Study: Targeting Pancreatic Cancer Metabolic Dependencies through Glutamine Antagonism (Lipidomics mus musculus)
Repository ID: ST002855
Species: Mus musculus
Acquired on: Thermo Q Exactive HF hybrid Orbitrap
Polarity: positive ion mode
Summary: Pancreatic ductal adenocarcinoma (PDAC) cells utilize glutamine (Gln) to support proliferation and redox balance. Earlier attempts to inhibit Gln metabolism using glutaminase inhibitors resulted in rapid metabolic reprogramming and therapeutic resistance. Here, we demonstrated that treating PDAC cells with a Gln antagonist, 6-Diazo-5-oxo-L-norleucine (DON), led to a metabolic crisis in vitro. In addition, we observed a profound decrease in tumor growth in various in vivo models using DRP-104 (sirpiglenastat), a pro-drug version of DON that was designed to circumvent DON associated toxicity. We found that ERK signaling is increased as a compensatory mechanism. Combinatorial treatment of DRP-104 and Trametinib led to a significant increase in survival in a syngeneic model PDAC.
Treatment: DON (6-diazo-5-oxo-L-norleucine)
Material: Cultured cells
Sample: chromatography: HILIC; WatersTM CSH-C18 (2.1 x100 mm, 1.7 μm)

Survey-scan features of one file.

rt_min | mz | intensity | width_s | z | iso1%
13.70 | 661.516 | 1.7e4 | 8 | - | -
13.70 | 372.183 | 1.6e4 | 62 | - | -
13.73 | 798.598 | 1.5e5 | 23 | 1 | 48
13.73 | 754.537 | 1.3e5 | 4 | - | -
13.73 | 716.559 | 1.2e5 | 7 | 1 | 43
13.73 | 860.615 | 1.2e5 | 5 | 1 | 54
13.73 | 768.553 | 9.1e4 | 12 | 1 | 65
13.73 | 614.408 | 7.1e4 | 58 | - | -
13.73 | 875.599 | 4.5e4 | 4 | - | -
13.73 | 762.542 | 3.0e4 | 5 | - | -
13.73 | 723.512 | 2.9e4 | 10 | - | -
13.73 | 563.539 | 2.3e4 | 7 | - | -
13.73 | 533.403 | 1.8e4 | 27 | - | -
13.73 | 791.539 | 1.7e4 | 5 | - | -
13.75 | 908.621 | 2.1e5 | 7 | 1 | 58
13.75 | 631.565 | 1.8e5 | 5 | 1 | 35
13.75 | 794.506 | 1.6e5 | 7 | 1 | 42
13.75 | 913.576 | 1.2e5 | 5 | 1 | 58
13.75 | 816.572 | 1.1e5 | 7 | 1 | 46
13.75 | 851.548 | 9.7e4 | 7 | 1 | 39
13.75 | 891.594 | 9.0e4 | 5 | 1 | 40
13.75 | 935.558 | 5.6e4 | 4 | 1 | 68
13.75 | 879.483 | 4.6e4 | 5 | - | -
13.75 | 752.519 | 3.9e4 | 5 | - | -
13.75 | 848.574 | 2.0e4 | 11 | - | -
13.75 | 460.472 | 1.9e4 | 12 | - | -
13.75 | 790.535 | 1.7e4 | 5 | - | -
13.77 | 530.477 | 2.1e5 | 5 | - | -
13.77 | 535.432 | 2.0e5 | 5 | - | -
13.77 | 753.587 | 2.0e5 | 5 | - | -
13.77 | 730.537 | 1.8e5 | 7 | 1 | 54
13.77 | 743.577 | 8.4e4 | 7 | - | -
13.77 | 495.440 | 7.5e4 | 5 | - | -
13.77 | 806.605 | 6.8e4 | 5 | - | -
13.77 | 858.597 | 3.7e4 | 7 | - | -
13.77 | 917.558 | 3.7e4 | 7 | 1 | 61
13.77 | 838.622 | 3.7e4 | 9 | - | -
13.77 | 353.265 | 3.3e4 | 43 | - | -
13.77 | 534.451 | 3.0e4 | 23 | - | -
13.77 | 553.196 | 1.8e4 | 13 | - | -
13.77 | 556.529 | 1.7e4 | 5 | - | -
13.77 | 642.440 | 1.6e4 | 12 | - | -
13.77 | 467.434 | 1.5e4 | 9 | - | -
13.79 | 839.559 | 1.9e4 | 5 | - | -
13.79 | 529.391 | 1.9e4 | 25 | - | -
13.81 | 756.590 | 2.2e5 | 11 | 1 | 50
13.81 | 841.528 | 1.9e5 | 7 | - | -
13.81 | 720.491 | 1.0e5 | 4 | - | -
13.81 | 792.620 | 7.0e4 | 5 | - | -
13.81 | 535.508 | 5.4e4 | 10 | - | -
13.81 | 381.297 | 4.5e4 | 19 | - | -
13.81 | 506.420 | 2.9e4 | 54 | - | -
13.81 | 780.633 | 2.4e4 | 13 | - | -
13.81 | 430.433 | 1.7e4 | 11 | - | -
13.83 | 665.582 | 3.7e4 | 17 | - | -
13.83 | 521.117 | 3.6e4 | 57 | - | -
13.83 | 686.199 | 2.6e4 | 21 | - | -
13.86 | 998.287 | 1.7e5 | 5 | 1 | 96
13.86 | 1508.099 | 1.3e5 | 4 | - | -
13.86 | 413.265 | 1.0e5 | 87 | - | -
13.86 | 521.455 | 9.6e4 | 7 | - | -
13.86 | 371.100 | 9.0e4 | 89 | - | -
13.86 | 1488.125 | 8.4e4 | 9 | - | -
13.86 | 1001.285 | 8.1e4 | 8 | - | -
13.86 | 478.388 | 8.0e4 | 55 | - | -
13.86 | 445.119 | 4.4e4 | 48 | - | -
13.86 | 429.088 | 3.9e4 | 11 | - | -
13.86 | 478.177 | 2.8e4 | 25 | - | -
13.86 | 394.300 | 2.7e4 | 42 | - | -
13.89 | 783.636 | 1.8e5 | 5 | 1 | 30
13.89 | 864.568 | 1.5e5 | 8 | 1 | 39
13.89 | 372.318 | 1.4e5 | 59 | - | -
13.89 | 432.331 | 1.3e5 | 53 | - | -
13.89 | 460.362 | 1.3e5 | 59 | - | -
13.89 | 701.530 | 1.2e5 | 15 | - | -
13.89 | 858.551 | 1.1e5 | 7 | - | -
13.89 | 840.525 | 9.9e4 | 9 | - | -
13.89 | 461.357 | 8.7e4 | 77 | - | -
13.89 | 760.206 | 7.9e4 | 7 | - | -
13.89 | 403.305 | 6.4e4 | 42 | - | -
13.89 | 538.144 | 5.8e4 | 42 | 1 | 53
13.89 | 1556.096 | 5.0e4 | 10 | - | -
13.89 | 434.334 | 5.0e4 | 81 | - | -
13.89 | 842.576 | 4.0e4 | 8 | - | -
13.89 | 501.498 | 3.2e4 | 29 | - | -
13.92 | 1568.158 | 2.1e5 | 9 | 1 | 107
13.92 | 1175.864 | 1.9e5 | 5 | - | -
13.92 | 757.621 | 1.8e5 | 7 | 1 | 48
13.92 | 794.564 | 9.7e4 | 12 | - | -
13.92 | 444.448 | 9.3e4 | 112 | - | -
13.92 | 429.429 | 7.0e4 | 95 | - | -
13.92 | 632.527 | 5.7e4 | 54 | - | -
13.92 | 429.368 | 5.2e4 | 26 | - | -
13.92 | 615.410 | 2.7e4 | 55 | - | -
13.92 | 458.420 | 2.6e4 | 37 | - | -
13.92 | 385.225 | 2.3e4 | 38 | - | -
13.92 | 450.357 | 2.3e4 | 16 | - | -
13.92 | 421.321 | 2.2e4 | 69 | - | -
13.92 | 698.254 | 2.1e4 | 88 | - | -
13.95 | 449.337 | 1.9e5 | 45 | 1 | 24
